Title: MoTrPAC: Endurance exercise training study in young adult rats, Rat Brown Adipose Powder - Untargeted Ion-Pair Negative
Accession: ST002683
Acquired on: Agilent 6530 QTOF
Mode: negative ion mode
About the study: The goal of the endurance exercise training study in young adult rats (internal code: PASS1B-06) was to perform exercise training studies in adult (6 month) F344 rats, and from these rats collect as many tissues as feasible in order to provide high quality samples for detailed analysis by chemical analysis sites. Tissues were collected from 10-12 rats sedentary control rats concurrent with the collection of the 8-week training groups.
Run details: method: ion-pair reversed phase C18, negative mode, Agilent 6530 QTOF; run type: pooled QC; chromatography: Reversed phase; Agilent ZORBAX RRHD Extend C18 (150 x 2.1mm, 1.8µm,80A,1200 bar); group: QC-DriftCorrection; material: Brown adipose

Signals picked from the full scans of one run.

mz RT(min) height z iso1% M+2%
709.031 6.75 7.8e4 1 16 7
78.960 6.75 5.3e4 - - -
515.035 6.75 4.0e4 1 14 6
903.026 6.75 4.0e4 1 18 8
731.013 6.75 2.3e4 1 18 8
897.009 6.75 2.0e4 1 17 10
1091.005 6.75 2.0e4 1 38 16
472.064 6.75 1.7e4 1 15 -
724.997 6.75 1.4e4 1 16 8
440.991 6.75 1.4e4 1 15 -
1069.023 6.75 1.4e4 1 28 -
398.941 6.75 1.2e4 - - -
918.993 6.75 1.1e4 1 19 15
365.003 6.77 8.3e4 1 7 4
552.984 6.77 1.6e4 1 17 -
1097.021 6.77 1.6e4 1 20 13
297.036 6.82 4.4e4 1 12 -
330.974 6.82 1.2e4 - - -
485.016 6.82 1.1e4 - - -
491.032 6.82 1.1e4 - - -
103.041 6.84 1.7e4 - - -
417.049 6.84 1.6e4 - - -
423.065 6.84 1.3e4 - - -
229.070 6.84 1.3e4 - - -
1000.990 6.89 1.0e4 1 80 36
651.004 6.90 3.4e4 - - -
964.053 6.90 2.6e4 1 38 27
958.038 6.90 1.8e4 1 44 -
425.966 6.90 1.8e4 - - -
300.000 6.90 1.3e4 - - -
300.048 6.97 1.3e4 1 11 -
440.052 6.97 1.0e4 1 18 -
980.017 6.99 4.8e5 1 23 5
982.992 6.99 1.7e5 1 21 4
1051.947 6.99 5.7e4 1 30 -
1037.930 6.99 5.0e4 1 30 -
955.972 6.99 5.0e4 1 22 31
1031.987 6.99 1.3e4 - - -
288.120 6.99 1.2e4 - - -
146.966 7.07 1.3e4 - - -
116.929 7.09 1.5e4 - - -
299.006 7.10 1.1e4 - - -
217.003 7.12 2.0e4 1 10 -
130.945 7.12 1.2e4 - - -
834.115 7.17 1.9e4 1 35 -
662.104 7.20 1.1e6 1 26 6
540.055 7.20 6.3e5 1 19 4
993.658 7.20 2.1e5 2 79 -
662.605 7.20 5.4e4 - - -
932.633 7.20 1.8e4 2 82 -
601.079 7.22 1.6e4 2 42 -
762.029 7.24 2.1e4 - - -
760.078 7.25 6.5e4 1 25 -
684.084 7.25 3.9e4 1 26 -
1004.648 7.25 2.7e4 2 81 -
612.070 7.25 1.1e4 2 63 -
744.105 7.27 4.5e4 1 29 -
725.098 7.27 2.0e4 1 34 10
562.036 7.27 1.9e4 1 19 6
644.039 7.27 1.3e4 - - -
747.080 7.29 1.2e4 1 27 11
985.154 7.32 1.8e4 1 39 16
982.992 7.34 1.5e4 - - -
61.989 7.34 1.4e4 - - -
322.045 7.35 3.5e4 1 13 5
146.967 7.37 2.4e4 - - -
423.000 7.40 1.1e4 - - -
116.929 7.45 1.5e4 - - -
103.004 7.52 1.1e4 - - -
350.110 7.55 1.3e4 1 18 -
214.182 7.65 1.2e4 - - -
217.004 7.69 2.1e4 - - -
381.010 7.69 1.3e4 - - -
130.945 7.70 2.0e4 - - -
141.017 7.70 1.4e4 - - -
299.007 7.70 1.3e4 - - -
422.999 7.70 1.2e4 1 18 -
146.966 7.77 2.4e4 - - -
493.026 7.88 4.2e4 1 14 9
515.009 7.88 1.2e4 1 15 -
323.029 7.90 3.1e5 1 11 2
647.065 7.90 2.7e5 1 21 5
408.006 7.90 4.9e4 1 14 4
971.100 7.90 3.8e4 1 37 10
669.046 7.90 3.8e4 1 23 8
345.011 7.90 2.9e4 1 14 -
993.082 7.90 2.4e4 1 31 14
421.000 7.90 1.3e4 1 11 -
422.954 7.90 1.3e4 - - -
1015.064 7.90 1.1e4 1 38 14
405.031 7.90 1.0e4 1 18 -
671.028 8.00 2.7e4 1 23 -
1043.060 8.02 1.4e4 1 40 -
431.987 8.02 1.4e4 - - -
686.038 8.02 1.3e4 1 25 -
717.018 8.02 1.3e4 1 25 7
347.016 8.03 2.0e5 1 13 -
710.048 8.03 1.5e5 1 27 6
362.025 8.03 1.5e5 - - -
695.038 8.03 9.7e4 1 26 -
1058.069 8.03 3.6e4 1 40 13
1073.080 8.03 3.5e4 - - -
1080.050 8.03 1.9e4 1 43 18
146.966 8.10 1.3e4 - - -
61.989 8.38 2.1e4 - - -
335.065 8.45 1.6e4 1 14 -
428.059 8.52 5.2e4 1 17 4
1078.133 8.52 1.5e4 1 44 18
1085.148 8.52 1.0e4 1 35 12
693.120 8.53 1.9e6 1 25 6
346.056 8.53 1.5e6 1 13 2
1040.183 8.53 6.7e5 1 44 13
1062.164 8.53 1.2e5 1 40 12
715.101 8.53 9.7e4 1 26 7
409.051 8.53 5.4e4 1 16 4
708.138 8.53 1.7e4 - - -
1055.200 8.53 1.1e4 1 40 16
565.167 8.55 1.3e5 1 24 5
445.981 8.55 7.5e4 1 25 7
218.104 8.55 3.2e4 1 12 -
437.214 8.55 1.9e4 1 24 6
587.148 8.55 1.3e4 1 29 -
444.030 8.55 1.3e4 1 21 -
431.034 8.57 7.0e4 1 14 4
1084.145 8.57 2.5e4 - - -
318.029 8.57 1.6e4 1 21 -
281.099 8.57 1.6e4 1 17 -
800.078 8.60 1.3e4 - - -
309.113 8.65 4.2e4 1 15 6
146.966 8.68 1.4e4 - - -
655.109 9.03 1.7e4 1 30 -
958.208 9.03 1.3e4 1 51 26
649.095 9.03 1.1e4 1 31 -
633.127 9.05 1.1e5 1 29 14
611.146 9.07 2.0e6 1 27 14
661.128 9.12 1.3e4 1 35 19
554.124 9.13 6.2e4 1 25 13
822.181 9.17 3.5e4 1 33 15
632.101 9.23 5.3e5 1 16 4
843.137 9.23 4.1e5 1 21 6
421.065 9.23 3.7e5 1 12 2
1054.173 9.23 2.6e5 1 26 8
501.031 9.23 8.9e4 1 12 4
210.029 9.23 7.9e4 1 6 2
289.995 9.23 6.8e4 1 7 -
1159.690 9.23 5.4e4 2 71 -
948.655 9.23 4.7e4 1 27 5
1054.675 9.23 3.5e4 2 195 -
825.126 9.23 2.8e4 1 24 6
614.090 9.23 2.8e4 1 19 -
712.067 9.23 2.4e4 1 20 7
949.156 9.23 2.4e4 1 17 5
176.936 9.23 1.7e4 - - -
1036.161 9.23 1.2e4 1 25 14
78.960 9.25 5.4e4 - - -
96.970 9.25 1.9e4 - - -
1170.682 9.25 1.8e4 1 29 -
1065.164 9.25 1.7e4 2 67 -
192.018 9.25 1.1e4 - - -
1171.183 9.25 1.1e4 1 19 -
1076.154 9.27 6.1e4 1 28 9
959.646 9.27 1.5e4 1 22 -
865.118 9.28 6.3e4 1 23 6
654.082 9.28 3.7e4 1 19 6
443.047 9.28 1.8e4 1 12 -
1098.136 9.28 1.5e4 1 33 -
887.100 9.30 1.3e4 1 21 9
1035.212 9.32 1.2e4 - - -
613.141 9.33 1.8e5 1 24 6
824.177 9.33 1.3e4 - - -
846.158 9.33 1.1e4 1 26 -
604.070 9.35 6.5e4 1 21 -
815.106 9.35 1.0e4 1 26 -
798.066 9.37 1.4e4 1 28 8
565.048 9.38 3.2e5 1 17 5
587.030 9.38 2.3e4 1 17 7
1131.102 9.38 1.2e4 1 36 15
1172.129 9.40 5.4e4 1 39 14
839.091 9.40 2.1e4 1 26 -
1194.111 9.40 2.1e4 1 37 16
606.075 9.42 1.4e6 1 20 5
628.056 9.43 8.7e4 1 20 5
713.034 9.45 1.5e4 1 22 9
535.038 9.46 2.2e4 1 22 5
588.075 9.55 5.7e4 1 20 6
146.966 9.58 1.5e4 - - -
618.086 9.60 2.8e4 1 22 9
558.065 9.66 5.5e5 1 18 5
1117.135 9.66 5.3e4 1 38 15
643.042 9.66 4.1e4 1 22 7
1139.117 9.66 3.9e4 1 34 13
580.046 9.66 2.7e4 1 18 -
665.065 9.66 2.2e4 1 18 13
1161.099 9.66 1.7e4 1 40 15
665.023 9.66 1.6e4 1 18 -
590.091 9.68 1.4e4 1 21 -
982.992 9.70 5.6e5 1 21 4
980.016 9.70 2.6e5 1 24 5
1001.088 9.70 1.4e4 1 32 9
442.018 9.71 3.0e4 1 12 -
402.996 9.73 1.5e4 - - -
61.989 9.76 2.2e4 - - -
620.021 9.78 1.7e4 1 20 6
742.069 9.80 1.6e5 1 27 7
357.090 9.80 5.6e4 1 17 7
862.018 9.80 1.1e4 1 26 -
840.036 9.81 8.0e4 1 26 12
938.003 9.81 2.6e4 1 26 18
455.057 9.81 2.1e4 1 13 15
959.985 9.81 1.5e4 1 31 19
96.961 9.81 1.5e4 - - -
762.086 9.85 9.7e4 1 24 12
882.035 9.85 2.6e4 1 30 -
784.068 9.86 4.6e4 1 28 10
194.928 9.86 1.4e4 - - -
664.119 9.88 1.3e6 1 26 6
686.100 9.88 5.8e4 1 24 7
523.990 9.90 2.0e4 1 17 8
338.989 9.90 1.3e4 1 8 -
1004.114 9.90 1.3e4 1 38 19
1091.147 9.91 1.2e5 1 41 13
1113.128 9.91 3.4e4 1 39 13
426.023 9.93 5.9e5 1 14 4
853.052 9.93 2.4e5 1 25 7
572.080 9.93 1.4e5 1 19 5
766.018 9.93 2.8e4 1 22 8
999.109 9.93 2.4e4 1 35 10
542.070 9.93 2.1e4 1 21 5
875.033 9.95 5.8e4 1 29 8
511.000 9.95 4.3e4 1 13 5
448.004 9.95 2.9e4 1 14 4
897.016 9.95 1.5e4 1 27 8
532.982 9.96 1.1e4 1 17 -
662.157 10.06 1.5e5 1 27 16
684.139 10.06 2.5e4 1 27 15
942.247 10.20 1.4e4 1 30 15
455.098 10.20 1.1e4 1 23 -
146.966 10.36 1.6e4 - - -
303.083 10.41 2.5e4 1 14 -
325.065 10.41 1.1e4 1 18 -
285.073 10.41 1.1e4 1 14 -
408.130 10.55 2.0e5 1 21 -
691.276 10.55 9.5e4 1 47 11
345.134 10.55 8.6e4 1 22 -
61.989 10.55 3.5e4 - - -
445.059 10.55 3.4e4 1 35 9
430.112 10.55 2.6e4 1 17 -
427.137 10.55 1.3e4 1 28 -
515.089 10.55 1.1e4 1 16 8
612.948 10.60 1.1e4 1 21 -
622.991 10.63 2.0e4 1 24 -
707.968 10.63 1.3e4 1 22 -
685.987 10.63 1.3e4 1 19 -
579.027 10.65 4.0e5 1 18 5
601.009 10.65 6.5e4 1 17 6
1181.042 10.65 1.8e4 1 46 14
1159.060 10.65 1.2e4 1 47 18
1108.004 10.65 1.2e4 1 33 16
1086.022 10.65 1.1e4 1 27 -
708.124 10.66 1.1e4 1 29 12
686.142 10.68 1.2e5 1 30 9
784.150 10.73 5.6e5 1 34 8
991.209 10.73 1.2e5 1 41 21
806.132 10.73 5.5e4 1 35 9
1013.191 10.73 2.5e4 1 45 22
869.127 10.73 2.1e4 1 38 11
891.109 10.73 1.5e4 1 36 12
482.961 10.78 1.3e4 - - -
744.084 10.88 4.8e4 1 24 6
728.152 10.88 1.2e4 1 27 11
606.931 10.93 1.1e4 1 18 7
1034.966 10.95 7.8e4 1 26 10
1050.932 10.95 3.1e4 1 30 12
603.957 10.95 2.0e4 1 19 9
505.990 10.96 8.4e5 1 14 4
1012.985 10.96 2.5e5 1 26 8
885.113 10.96 1.1e4 1 47 24
652.046 10.98 1.0e4 1 20 -
1065.896 11.00 3.1e4 1 32 10
527.971 11.01 6.2e4 1 13 4
558.900 11.01 1.2e4 1 22 7
1056.947 11.03 1.8e4 1 28 14
612.948 11.06 1.4e4 - - -
124.984 11.23 2.1e5 - - -
130.944 11.23 3.2e4 - - -
132.924 11.23 1.2e4 - - -
61.989 11.24 6.3e5 - - -
326.194 11.24 3.0e5 1 13 2
1124.086 11.26 2.2e4 1 43 24
1071.176 11.29 5.9e5 1 40 19
1093.157 11.31 1.2e5 1 45 20
535.085 11.31 8.9e4 2 39 -
1082.167 11.31 2.4e4 2 96 -
1137.120 11.31 1.3e4 1 42 22
1093.659 11.31 1.0e4 1 36 -
1115.136 11.33 3.4e4 1 42 20
766.106 11.38 1.2e6 1 27 11
788.086 11.38 1.7e5 1 27 11
873.062 11.39 2.7e4 1 27 14
810.068 11.39 2.2e4 1 30 13
895.044 11.41 1.9e4 1 29 14
808.116 11.49 1.4e5 1 29 11
830.098 11.49 3.4e4 1 30 11
372.214 11.54 1.3e4 1 23 -
1122.187 11.66 1.2e4 1 42 25
212.979 11.68 1.2e4 - - -
201.023 11.78 1.1e4 - - -
402.297 11.83 2.3e4 1 22 4
399.323 11.84 1.7e4 1 23 4
836.149 12.16 2.2e4 1 33 15
225.927 12.16 1.8e4 - - -
982.991 12.28 6.6e5 1 21 4
980.015 12.28 2.8e5 1 22 4
850.166 12.46 1.2e4 1 34 19
512.269 12.64 1.7e4 1 27 -
514.284 12.64 1.6e4 1 29 9
356.172 13.17 2.5e4 1 23 -
293.176 13.17 1.9e4 1 21 -
514.284 13.46 8.5e4 1 27 9
599.261 13.46 2.3e4 1 28 10
684.239 13.46 1.1e4 1 27 -
473.218 13.47 3.6e4 1 30 5
558.328 13.47 1.5e4 1 38 -
241.144 13.56 5.7e4 1 13 -
197.154 13.56 1.2e4 - - -
447.134 13.59 1.1e4 1 24 -
448.174 13.64 1.2e4 - - -
542.333 13.66 4.7e4 1 28 -
539.358 13.66 2.4e4 1 35 -
571.854 13.67 1.3e4 - - -
656.831 13.67 1.2e4 - - -
277.181 13.69 4.5e4 1 16 -
542.334 13.79 6.6e5 1 34 7
539.359 13.79 4.0e5 1 33 7
146.966 13.79 2.2e4 - - -
486.876 13.79 1.0e4 - - -
401.898 13.82 1.2e4 - - -
59.014 13.91 1.7e4 - - -
367.211 13.91 1.6e4 - - -
741.808 13.92 1.1e4 - - -
498.290 13.97 1.1e4 - - -
486.860 14.07 1.1e4 - - -
656.809 14.12 1.2e4 - - -
470.239 14.14 1.7e4 1 38 -
501.277 14.22 3.1e4 1 30 8
982.950 14.22 1.6e4 - - -
564.269 14.22 1.2e4 1 31 -
741.774 14.24 1.1e4 1 7 9
826.748 14.24 1.1e4 - - -
486.853 14.25 1.2e4 - - -
146.960 14.27 2.2e4 - - -
656.801 14.29 1.2e4 - - -
326.179 14.34 8.8e4 - - -
571.828 14.34 1.2e4 - - -
265.137 14.40 8.1e4 1 14 6
529.329 14.40 1.7e4 1 25 9
297.141 14.47 3.0e5 1 18 5
561.336 14.47 4.1e4 1 33 10
382.115 14.47 3.2e4 1 19 7
637.038 14.47 1.9e4 1 20 -
467.090 14.47 1.9e4 1 23 10
552.064 14.47 1.8e4 1 24 9
722.012 14.47 1.5e4 1 22 12
806.986 14.47 1.1e4 1 25 24
205.152 14.54 1.4e4 - - -
327.183 14.55 1.5e4 1 21 -
661.257 14.60 3.7e4 1 30 7
309.166 14.60 1.5e4 - - -
982.970 14.62 1.4e4 - - -
279.156 14.64 2.1e4 - - -
496.281 14.64 1.4e4 1 27 14
311.162 14.65 6.9e5 1 20 -
575.359 14.65 8.8e4 1 37 11
815.261 14.65 1.2e4 - - -
301.158 14.67 3.6e4 1 24 -
361.178 14.67 3.3e4 1 28 10
651.062 14.67 1.9e4 - - -
421.217 14.69 8.6e4 1 22 -
396.137 14.69 7.0e4 1 20 -
481.112 14.69 3.2e4 1 20 -
566.087 14.69 2.3e4 1 25 -
645.311 14.69 2.1e4 1 45 19
623.329 14.69 2.0e4 1 36 -
730.286 14.69 1.4e4 1 37 -
353.192 14.69 1.3e4 - - -
736.038 14.69 1.3e4 1 24 -
199.166 14.70 1.4e4 - - -
619.280 14.77 2.4e5 1 23 7
325.180 14.77 7.6e4 - - -
789.232 14.77 1.9e4 - - -
704.264 14.79 3.2e4 1 35 -
874.217 14.79 1.1e4 - - -
653.302 14.82 1.4e4 - - -
544.276 14.82 1.1e4 1 35 -
665.094 14.84 1.2e4 1 23 11
326.193 14.85 1.7e5 - - -
410.162 14.85 3.7e4 1 23 10
386.238 14.85 2.6e4 1 24 -
495.140 14.85 2.1e4 1 20 8
450.263 14.85 1.6e4 1 30 -
